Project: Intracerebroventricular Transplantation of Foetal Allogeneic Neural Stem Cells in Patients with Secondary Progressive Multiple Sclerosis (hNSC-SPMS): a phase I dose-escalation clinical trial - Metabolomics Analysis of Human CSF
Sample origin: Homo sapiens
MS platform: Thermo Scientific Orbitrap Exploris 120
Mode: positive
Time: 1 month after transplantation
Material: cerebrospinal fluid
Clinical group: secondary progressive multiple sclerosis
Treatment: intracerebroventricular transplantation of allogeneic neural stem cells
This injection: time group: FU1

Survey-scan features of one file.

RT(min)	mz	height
0.71	102.128	1.8e5
0.71	172.133	1.6e5
0.71	212.999	1.6e5
0.71	113.035	1.5e5
0.71	270.958	1.4e5
0.71	226.045	1.3e5
0.71	143.082	1.2e5
0.71	108.081	1.1e5
0.71	133.050	9.1e4
0.71	273.048	8.1e4
0.71	461.022	7.9e4
0.71	152.071	7.5e4
0.71	142.086	6.7e4
0.71	189.039	6.4e4
0.71	250.038	5.4e5
0.71	120.081	5.0e5
0.71	242.982	3.8e5
0.71	316.939	3.8e5
0.71	151.096	3.2e5
0.71	94.065	2.1e5
0.71	114.055	2.1e5
0.71	82.537	2.0e5
0.71	242.985	2.0e5
0.71	278.962	2.0e5
0.71	146.081	1.9e5
0.71	96.045	1.4e5
0.71	263.016	1.3e5
0.71	111.055	1.2e5
0.71	497.002	1.1e5
0.71	143.034	1.1e5
0.71	251.014	1.0e5
0.71	168.064	9.9e4
0.71	212.043	9.8e4
0.71	318.936	9.7e4
0.71	277.032	9.7e4
0.71	118.050	8.8e4
0.71	158.081	8.3e4
0.71	426.009	6.8e4
0.71	155.070	6.8e4
0.71	170.118	6.1e4
0.71	184.097	4.9e4
0.71	113.060	4.5e4
0.71	84.044	5.4e5
0.71	140.068	5.0e5
0.71	271.227	4.3e5
0.71	132.987	4.0e5
0.71	181.053	3.5e5
0.71	135.003	3.3e5
0.71	299.258	2.2e5
0.71	171.149	1.8e5
0.71	593.158	1.6e5
0.71	128.071	1.3e5
0.71	253.216	1.3e5
0.71	210.050	1.3e5
0.71	667.177	1.2e5
0.71	231.084	1.2e5
0.71	233.982	9.8e4
0.71	124.039	9.8e4
0.71	151.035	9.1e4
0.72	82.945	4.5e5
0.72	318.970	3.9e5
0.72	269.211	1.8e5
0.72	297.242	1.5e5
0.72	256.263	1.4e5
0.72	205.097	1.3e5
0.72	188.071	1.1e5
0.72	496.840	9.8e4
0.72	265.023	9.6e4
0.72	492.846	9.5e4
0.72	125.986	7.4e4
0.72	175.090	6.4e4
0.72	233.079	5.4e4
0.72	224.067	5.2e4
0.72	306.958	5.2e4
0.72	133.086	5.1e4
0.72	192.044	4.6e4
0.72	181.072	2.0e5
0.72	494.843	1.3e5
0.72	126.055	1.2e5
0.72	285.242	1.1e5
0.72	200.859	7.0e4
0.72	374.735	6.7e4
0.72	265.998	6.2e4
0.73	477.146	3.1e5
0.73	240.181	1.2e5
0.73	441.189	7.0e4
0.73	582.207	6.8e4
0.73	432.694	6.1e4
0.73	239.149	3.7e5
0.73	314.779	1.0e5
0.73	372.738	9.0e4
0.73	316.776	6.8e4
0.73	312.782	5.9e4
0.73	430.697	5.5e4
0.74	185.128	1.1e5
0.74	405.107	6.5e4
0.75	370.741	4.8e4
0.75	476.322	7.4e4
0.76	125.071	5.9e4
0.78	236.998	6.2e5
